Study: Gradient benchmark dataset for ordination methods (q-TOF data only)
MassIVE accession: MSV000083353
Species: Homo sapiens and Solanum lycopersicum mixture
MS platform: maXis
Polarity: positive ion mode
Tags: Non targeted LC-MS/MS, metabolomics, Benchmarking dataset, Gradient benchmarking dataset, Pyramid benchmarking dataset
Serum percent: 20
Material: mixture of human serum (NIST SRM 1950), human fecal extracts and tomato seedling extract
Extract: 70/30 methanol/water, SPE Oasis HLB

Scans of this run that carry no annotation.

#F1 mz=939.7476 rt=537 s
339.2164,22%; 340.2196,4%; 357.2266,51%; 358.2291,9%; 375.2375,7%; 639.4786,100%; 640.4817,38%; 641.4833,8%

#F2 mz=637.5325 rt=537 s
321.2068,4%; 323.2508,41%; 324.2553,8%; 337.2666,100%; 338.2697,21%; 339.2160,19%; 340.2201,3%; 357.2266,22%

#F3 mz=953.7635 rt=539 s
336.1710,26%; 337.1711,6%; 339.2155,43%; 340.2182,7%; 354.1857,4%; 357.2263,91%; 358.2308,17%; 375.2362,16%; 376.2405,5%; 541.3120,4%; 618.4214,7%; 639.4772,100%; 640.4814,38%; 641.4827,6%; 653.4935,86%; 654.4955,39%; 655.4932,7%

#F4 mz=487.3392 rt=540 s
95.0117,5%; 114.0892,17%; 124.0774,5%; 148.0036,5%; 159.1201,6%; 185.1291,6%; 207.0547,6%; 209.0746,9%; 250.0694,8%; 295.1971,5%; 313.2675,6%; 339.2172,22%; 340.2200,5%; 449.3044,5%; 484.3415,6%; 485.2601,5%; 485.3132,12%; 487.3346,100%

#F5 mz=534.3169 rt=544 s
133.0995,4%; 135.1143,6%; 208.1051,4%; 246.0692,8%; 256.2628,6%; 261.1462,4%; 356.2538,7%; 374.2648,20%; 410.2365,4%; 412.2722,3%; 494.3254,4%; 516.2928,4%; 531.3651,5%; 534.3117,100%

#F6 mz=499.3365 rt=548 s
98.9747,2%; 160.0765,2%; 165.0890,2%; 186.0592,1%; 187.0730,3%; 223.0897,1%; 317.2411,4%; 333.2054,1%; 334.2045,1%; 335.2498,31%; 336.2552,6%; 337.2600,1%; 480.3131,4%; 481.3230,33%; 482.3268,7%; 497.3116,3%; 497.3520,2%; 499.3318,100%

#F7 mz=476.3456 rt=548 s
137.0943,3%; 164.0803,12%; 165.0886,100%; 166.0916,10%; 203.1058,4%; 205.1186,8%; 440.3228,12%; 441.3237,4%; 458.3346,9%

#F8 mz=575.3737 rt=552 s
95.0465,3%; 97.0630,3%; 184.0719,2%; 187.9844,2%; 237.0955,3%; 238.1563,2%; 249.1850,2%; 258.0196,2%; 335.9224,2%; 353.2221,4%; 357.2740,3%; 375.2209,3%; 517.3661,15%; 518.3705,8%; 573.3581,2%; 575.3696,100%

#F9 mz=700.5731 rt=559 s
190.1274,9%; 199.1329,4%; 360.2737,26%; 360.7757,11%; 361.2771,3%; 363.2816,100%; 364.2857,7%

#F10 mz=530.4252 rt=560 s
95.0843,7%; 98.9727,22%; 109.0990,11%; 116.9817,6%; 160.1149,6%; 172.1166,9%; 181.1211,33%; 190.1264,100%; 191.1241,7%; 199.1311,35%; 303.1956,10%; 321.2044,75%; 322.2146,11%; 360.2734,59%; 360.7772,26%; 361.2369,7%; 361.2818,6%; 379.2455,15%

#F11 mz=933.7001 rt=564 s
337.1997,9%; 355.2100,29%; 356.2139,6%; 373.2210,6%; 635.4462,100%; 636.4499,37%; 637.4516,8%

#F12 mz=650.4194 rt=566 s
215.0543,15%; 271.0778,11%; 273.0760,8%; 284.0882,8%; 295.0941,8%; 321.2347,9%; 332.1385,8%; 334.1541,12%; 350.1501,28%; 351.1541,8%; 352.1649,10%; 353.1716,20%; 355.1757,8%; 370.1837,17%; 371.1823,100%; 372.1858,23%; 373.1844,28%; 384.1524,8%

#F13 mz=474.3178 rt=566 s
132.0411,4%; 134.0586,7%; 153.0403,6%; 160.0373,25%; 178.0475,67%; 179.0509,9%; 196.0570,100%; 197.0616,8%; 355.2120,5%

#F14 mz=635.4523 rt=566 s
184.0719,4%; 321.2343,42%; 322.2371,8%; 337.2018,35%; 338.2032,8%; 355.2099,100%; 356.2139,19%; 357.2142,4%; 373.2211,15%; 635.4442,15%

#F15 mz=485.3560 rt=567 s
179.0996,3%; 185.1236,4%; 187.0282,3%; 187.0657,3%; 210.0820,4%; 254.0706,3%; 255.1177,5%; 319.2531,3%; 321.2742,52%; 322.2716,12%; 337.1984,9%; 354.1991,3%; 355.2146,21%; 356.2160,5%; 373.2261,4%; 378.2243,4%; 483.2414,4%; 485.3526,100%

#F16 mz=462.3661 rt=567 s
137.0927,5%; 164.0807,10%; 165.0885,100%; 166.0915,8%; 203.1037,5%; 205.1188,10%; 426.3433,10%; 427.3468,4%; 444.3546,5%

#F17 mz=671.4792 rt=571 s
125.0191,5%; 321.2340,20%; 373.2295,100%; 374.2322,25%

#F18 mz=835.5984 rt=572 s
373.2291,19%; 484.3475,19%; 485.3528,100%; 486.3564,29%; 487.3653,3%

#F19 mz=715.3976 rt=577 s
247.1280,4%; 257.1335,2%; 306.2775,7%; 307.2265,4%; 326.1193,2%; 358.2548,2%; 361.2629,9%; 362.2658,4%; 377.1360,2%; 377.2602,26%; 378.2667,6%; 465.2051,7%; 466.1985,3%; 469.2752,2%; 491.2547,26%; 492.2584,8%; 553.3459,4%; 715.3914,100%

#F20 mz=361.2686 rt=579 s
98.9730,41%; 102.9660,8%; 106.9609,8%; 107.0874,5%; 109.0988,7%; 119.0836,5%; 135.1113,12%; 189.1216,9%; 197.9924,7%; 198.1272,13%; 207.0884,5%; 227.1786,6%; 249.0566,6%; 277.0795,8%; 296.2918,16%; 335.2288,10%; 336.2296,9%; 361.2668,100%

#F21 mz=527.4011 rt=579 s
98.9750,15%; 109.0982,4%; 116.9830,4%; 123.1175,4%; 158.9937,4%; 189.1191,100%; 190.1252,5%; 198.1254,39%; 199.1273,4%; 210.1351,5%; 321.2794,6%; 335.2214,10%; 358.2567,44%; 358.7569,17%; 377.2315,41%; 378.2311,8%

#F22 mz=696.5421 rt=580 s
189.1191,26%; 198.1247,22%; 358.2583,89%; 358.7596,40%; 359.2601,10%; 361.2662,100%; 362.2698,9%; 377.2324,8%

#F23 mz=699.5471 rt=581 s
189.1193,11%; 198.1249,9%; 358.2582,28%; 358.7603,16%; 359.2615,5%; 361.2662,100%; 362.2697,22%; 377.2329,3%

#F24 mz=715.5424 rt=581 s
361.2663,63%; 362.2701,15%; 377.2610,100%; 378.2643,24%; 395.2035,4%

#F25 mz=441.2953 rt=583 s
95.0828,4%; 119.0803,3%; 121.0970,4%; 133.0990,4%; 137.0936,5%; 157.0098,3%; 164.0840,5%; 165.0873,73%; 166.0895,3%; 187.1458,3%; 191.1034,6%; 203.0221,4%; 203.1023,3%; 205.1191,4%; 231.1351,4%; 241.0459,3%; 337.1991,7%; 441.2907,100%

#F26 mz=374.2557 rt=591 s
93.0653,6%; 95.0857,4%; 107.0837,6%; 109.1005,9%; 112.9892,5%; 121.0977,4%; 130.9981,26%; 133.0999,5%; 149.0094,27%; 167.0173,8%; 175.1442,7%; 223.0426,5%; 263.2309,7%; 319.1877,55%; 320.1980,10%; 323.1699,4%; 337.2008,100%; 338.2049,24%

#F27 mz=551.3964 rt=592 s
109.0995,5%; 131.0002,24%; 147.1161,8%; 149.0098,22%; 167.0199,7%; 197.1174,24%; 223.0457,6%; 243.1407,6%; 245.2225,7%; 263.2321,13%; 319.1892,44%; 320.1911,8%; 337.1996,100%; 337.2700,7%; 338.2017,16%; 374.2551,7%; 374.7543,6%; 393.2269,8%

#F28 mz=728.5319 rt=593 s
131.0004,3%; 149.0095,5%; 197.1164,17%; 243.1420,6%; 263.2340,7%; 319.1900,10%; 337.2010,22%; 337.2694,6%; 338.2066,4%; 374.2536,63%; 374.7548,29%; 375.2554,10%; 377.2611,100%; 378.2657,11%; 393.2258,6%

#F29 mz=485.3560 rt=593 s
186.0667,1%; 187.0698,3%; 321.2722,24%; 322.2749,5%; 483.3687,1%; 485.3540,100%

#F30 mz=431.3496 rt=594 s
123.0799,3%; 151.0731,100%; 152.0764,11%; 165.0887,10%; 177.0901,6%; 191.1039,9%; 203.1019,6%; 205.1208,5%; 217.1182,5%; 221.1161,6%; 231.1344,5%
